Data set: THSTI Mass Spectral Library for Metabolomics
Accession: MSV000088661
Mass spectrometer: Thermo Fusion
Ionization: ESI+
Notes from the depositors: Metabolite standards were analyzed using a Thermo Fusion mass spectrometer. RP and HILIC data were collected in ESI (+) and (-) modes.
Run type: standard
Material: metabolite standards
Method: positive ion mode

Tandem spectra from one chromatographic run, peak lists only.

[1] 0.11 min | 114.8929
{"mz": [68.059, 69.053, 69.070, 72.080, 79.054, 96.081, 97.065, 114.893], "abundance": [0.27, 0.27, 0.28, 0.78, 1.00, 0.54, 0.27, 0.31]}

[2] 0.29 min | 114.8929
{"mz": [72.081, 73.065, 79.054, 96.080, 114.893], "abundance": [1.00, 0.17, 0.58, 0.68, 0.17]}

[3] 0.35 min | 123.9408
{"mz": [66.005, 80.049, 82.052, 82.945, 83.060, 99.045, 107.060, 108.844], "abundance": [0.26, 0.36, 0.46, 0.29, 1.00, 0.28, 0.42, 0.34]}

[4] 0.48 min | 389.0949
{"mz": [52.051, 61.897, 112.896, 174.204, 197.077, 202.939, 257.033, 341.000, 389.093], "abundance": [0.06, 0.05, 0.06, 0.05, 0.06, 0.06, 0.06, 0.05, 1.00]}

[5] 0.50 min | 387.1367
{"mz": [56.032, 62.934, 81.070, 82.073, 112.895, 137.090, 145.872, 161.871, 225.111, 226.115, 387.136], "abundance": [0.05, 0.05, 0.17, 0.12, 0.11, 0.05, 0.05, 0.05, 0.55, 1.00, 0.07]}

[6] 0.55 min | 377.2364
{"mz": [91.054, 112.895, 113.059, 114.063, 210.131, 276.178, 294.188, 302.186, 303.188], "abundance": [0.04, 0.05, 1.00, 0.43, 0.03, 0.03, 0.05, 0.02, 0.10]}

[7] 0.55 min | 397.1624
{"mz": [57.936, 95.890, 112.895, 114.893, 119.085, 168.007, 332.302, 379.265, 397.161], "abundance": [0.06, 0.06, 0.14, 0.09, 0.12, 0.07, 0.07, 0.07, 1.00]}

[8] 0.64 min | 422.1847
{"mz": [51.017, 96.921, 101.060, 105.000, 112.895, 113.060, 130.032, 176.037, 310.789, 350.162, 355.751, 376.177, 377.261, 422.183], "abundance": [0.03, 0.03, 0.05, 0.06, 0.06, 1.00, 0.03, 0.04, 0.03, 0.04, 0.03, 0.05, 0.06, 0.47]}

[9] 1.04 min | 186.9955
{"mz": [88.021, 104.992, 112.895, 177.863], "abundance": [0.07, 1.00, 0.08, 0.06]}

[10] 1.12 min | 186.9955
{"mz": [76.928, 104.992, 112.895, 144.072, 179.889], "abundance": [0.06, 1.00, 0.07, 0.05, 0.05]}

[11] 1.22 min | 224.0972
{"mz": [95.024, 96.027, 112.050, 113.047, 113.053], "abundance": [0.03, 0.03, 1.00, 0.19, 0.78]}

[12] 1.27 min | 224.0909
{"mz": [95.024, 96.027, 112.050, 113.047, 113.053], "abundance": [0.03, 0.03, 1.00, 0.18, 0.76]}

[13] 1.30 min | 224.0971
{"mz": [95.024, 96.027, 112.050, 113.047, 113.053], "abundance": [0.04, 0.03, 1.00, 0.20, 0.79]}

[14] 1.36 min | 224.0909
{"mz": [95.024, 96.027, 112.050, 113.047, 113.053], "abundance": [0.04, 0.03, 1.00, 0.19, 0.78]}

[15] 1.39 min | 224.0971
{"mz": [95.024, 96.027, 112.050, 113.047, 113.053], "abundance": [0.03, 0.03, 1.00, 0.19, 0.77]}

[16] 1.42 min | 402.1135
{"mz": [59.055, 112.895, 134.032, 141.042, 159.027, 165.041, 181.019, 291.069, 371.791], "abundance": [0.02, 0.02, 0.24, 0.02, 1.00, 0.03, 0.02, 0.62, 0.02]}

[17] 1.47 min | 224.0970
{"mz": [95.024, 96.027, 112.050, 113.047, 113.053], "abundance": [0.04, 0.04, 1.00, 0.17, 0.77]}

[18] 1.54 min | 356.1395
{"mz": [112.050, 112.896, 113.047, 113.054, 244.092, 245.096], "abundance": [1.00, 0.11, 0.08, 0.44, 0.02, 0.07]}

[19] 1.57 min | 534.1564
{"mz": [134.032, 159.027, 266.074, 291.069], "abundance": [0.53, 0.64, 1.00, 0.51]}

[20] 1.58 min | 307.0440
{"mz": [134.032, 142.032, 159.027, 175.001, 266.074, 299.298, 307.043], "abundance": [0.50, 0.02, 0.04, 0.95, 0.58, 0.02, 1.00]}

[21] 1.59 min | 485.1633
{"mz": [112.050, 173.474, 242.076, 244.092], "abundance": [1.00, 0.02, 0.35, 0.11]}

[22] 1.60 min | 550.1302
{"mz": [134.032, 175.001, 282.048, 307.043], "abundance": [0.03, 0.11, 0.38, 1.00]}

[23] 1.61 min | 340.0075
{"mz": [62.032, 70.912, 96.922, 134.032, 145.173, 147.107, 148.816, 148.826, 158.182, 266.074, 271.748, 282.047, 337.356], "abundance": [0.05, 0.06, 1.00, 0.10, 0.06, 0.06, 0.07, 0.08, 0.06, 0.19, 0.06, 0.42, 0.06]}

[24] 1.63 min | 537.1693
{"mz": [88.968, 137.045, 187.904, 322.934, 352.943, 390.137, 394.967], "abundance": [0.03, 1.00, 0.03, 0.03, 0.03, 0.03, 0.03]}

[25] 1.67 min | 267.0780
{"mz": [55.017, 119.975, 134.032, 135.029, 135.035, 137.045, 170.050, 171.047, 267.078], "abundance": [0.03, 0.03, 0.45, 0.08, 0.33, 1.00, 0.04, 0.04, 0.27]}

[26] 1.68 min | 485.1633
{"mz": [112.050, 242.076, 244.092], "abundance": [1.00, 0.34, 0.11]}

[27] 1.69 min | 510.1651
{"mz": [112.050, 134.032, 135.029, 135.035, 242.076, 266.074, 267.077], "abundance": [0.12, 0.81, 0.05, 0.22, 0.05, 1.00, 0.87]}

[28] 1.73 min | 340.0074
{"mz": [76.925, 96.922, 109.054, 113.858, 134.032, 266.074, 282.048], "abundance": [0.04, 1.00, 0.05, 0.04, 0.13, 0.16, 0.61]}

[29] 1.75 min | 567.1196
{"mz": [80.948, 134.032, 266.074, 324.032], "abundance": [0.03, 0.29, 1.00, 0.23]}

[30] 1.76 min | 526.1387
{"mz": [60.959, 98.081, 199.078, 250.145, 266.073, 266.090, 282.048, 283.051, 294.036, 360.692, 443.177], "abundance": [0.04, 0.05, 0.04, 0.05, 0.07, 0.04, 1.00, 0.92, 0.05, 0.04, 0.04]}

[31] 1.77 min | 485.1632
{"mz": [112.050, 242.076, 244.092], "abundance": [1.00, 0.35, 0.11]}

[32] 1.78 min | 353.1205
{"mz": [65.934, 91.054, 98.008, 112.050, 124.069, 237.963, 242.076, 262.089, 302.129], "abundance": [0.02, 0.04, 0.02, 1.00, 0.02, 0.03, 0.56, 0.04, 0.03]}

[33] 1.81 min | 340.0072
{"mz": [85.933, 93.945, 96.922, 131.834, 134.032, 165.101, 171.854, 259.945, 266.074, 282.047], "abundance": [0.04, 0.04, 1.00, 0.04, 0.18, 0.04, 0.04, 0.04, 0.11, 0.41]}

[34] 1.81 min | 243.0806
{"mz": [95.024, 112.050, 113.047, 113.054, 143.900, 189.174, 190.245, 211.157, 239.779], "abundance": [0.03, 1.00, 0.09, 0.40, 0.02, 0.02, 0.02, 0.02, 0.02]}

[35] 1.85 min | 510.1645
{"mz": [99.894, 110.014, 112.050, 134.032, 135.029, 135.035, 266.074, 267.077, 406.300], "abundance": [0.02, 0.02, 0.03, 0.85, 0.05, 0.17, 1.00, 0.83, 0.02]}

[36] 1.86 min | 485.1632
{"mz": [112.050, 242.076, 244.092], "abundance": [1.00, 0.34, 0.10]}

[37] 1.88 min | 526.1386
{"mz": [133.086, 134.166, 227.101, 282.048, 283.051, 340.682, 375.310], "abundance": [0.06, 0.04, 0.06, 1.00, 1.00, 0.05, 0.06]}

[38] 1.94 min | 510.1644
{"mz": [68.044, 72.967, 74.030, 109.932, 133.105, 134.032, 135.029, 135.035, 153.060, 165.883, 185.959, 202.795, 266.074, 267.077, 372.979, 379.695, 426.897], "abundance": [0.05, 0.06, 0.05, 0.06, 0.05, 0.91, 0.08, 0.18, 0.05, 0.05, 0.07, 0.05, 1.00, 0.93, 0.06, 0.06, 0.06]}

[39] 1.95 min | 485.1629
{"mz": [112.050, 242.076, 244.092], "abundance": [1.00, 0.36, 0.12]}

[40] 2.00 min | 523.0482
{"mz": [148.003, 201.933, 273.017, 398.031], "abundance": [1.00, 0.05, 0.36, 0.07]}

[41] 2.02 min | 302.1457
{"mz": [94.972, 112.050, 155.029, 185.959, 201.932], "abundance": [0.05, 1.00, 0.05, 0.11, 0.07]}

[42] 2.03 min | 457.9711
{"mz": [148.810, 169.985, 185.959, 307.082, 314.792, 324.051, 332.955, 335.417, 359.915, 386.764, 390.430, 397.248, 404.293], "abundance": [0.08, 0.11, 1.00, 0.04, 0.04, 0.03, 0.58, 0.03, 0.04, 0.04, 0.03, 0.03, 0.03]}

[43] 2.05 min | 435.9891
{"mz": [89.059, 112.895, 132.091, 178.209, 185.959, 201.933, 262.771, 414.199, 423.510], "abundance": [0.05, 0.11, 0.05, 0.05, 1.00, 0.22, 0.05, 0.04, 0.05]}

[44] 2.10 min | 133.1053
{"mz": [69.070, 70.073, 86.096, 87.100, 133.105], "abundance": [0.04, 0.12, 0.23, 1.00, 0.03]}

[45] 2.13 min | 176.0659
{"mz": [82.927, 82.931, 115.929, 118.086, 176.065], "abundance": [0.04, 0.04, 0.04, 1.00, 0.36]}

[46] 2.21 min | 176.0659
{"mz": [58.055, 66.949, 68.016, 118.086, 176.065], "abundance": [0.05, 0.04, 0.05, 1.00, 0.30]}

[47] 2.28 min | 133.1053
{"mz": [70.073, 86.096, 87.100, 133.105], "abundance": [0.12, 0.23, 1.00, 0.03]}

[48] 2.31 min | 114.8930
{"mz": [69.070, 70.065, 72.081, 79.054, 96.081, 113.016], "abundance": [0.35, 1.00, 0.94, 0.82, 0.83, 0.26]}

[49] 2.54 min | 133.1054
{"mz": [70.073, 86.096, 87.100, 93.109], "abundance": [0.14, 0.19, 1.00, 0.05]}

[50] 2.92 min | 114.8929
{"mz": [69.070, 72.081, 79.054, 96.081, 97.065], "abundance": [0.36, 0.79, 1.00, 0.85, 0.39]}

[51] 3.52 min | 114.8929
{"mz": [69.070, 72.081, 79.054, 96.080, 97.065], "abundance": [0.36, 0.67, 1.00, 0.63, 0.25]}

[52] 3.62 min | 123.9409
{"mz": [73.068, 75.061, 80.049, 82.052, 83.060, 96.044], "abundance": [0.29, 0.28, 1.00, 0.54, 0.85, 0.55]}

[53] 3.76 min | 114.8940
{"mz": [72.081, 79.054, 96.081, 114.893], "abundance": [1.00, 0.88, 0.49, 0.21]}

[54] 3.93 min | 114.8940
{"mz": [69.070, 72.081, 79.054, 95.049, 96.081], "abundance": [0.52, 0.82, 1.00, 0.27, 0.54]}

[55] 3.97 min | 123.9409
{"mz": [80.049, 82.052, 83.060, 96.044, 112.039], "abundance": [0.59, 0.28, 1.00, 0.36, 0.26]}

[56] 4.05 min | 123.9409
{"mz": [80.049, 82.052, 82.945, 83.060, 96.044, 112.039], "abundance": [0.37, 0.36, 0.31, 1.00, 0.61, 0.32]}

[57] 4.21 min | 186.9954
{"mz": [92.981, 104.992, 111.945, 112.895, 120.971, 137.070, 149.100], "abundance": [0.06, 1.00, 0.07, 0.06, 0.06, 0.06, 0.05]}

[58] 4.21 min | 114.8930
{"mz": [69.070, 71.016, 72.081, 79.054, 96.080], "abundance": [0.29, 0.27, 0.73, 1.00, 0.94]}

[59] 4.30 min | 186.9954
{"mz": [103.091, 104.992, 112.895], "abundance": [0.06, 1.00, 0.09]}

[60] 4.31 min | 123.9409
{"mz": [63.994, 72.979, 80.049, 83.060, 96.044, 107.060], "abundance": [0.42, 0.34, 0.90, 1.00, 0.47, 0.43]}
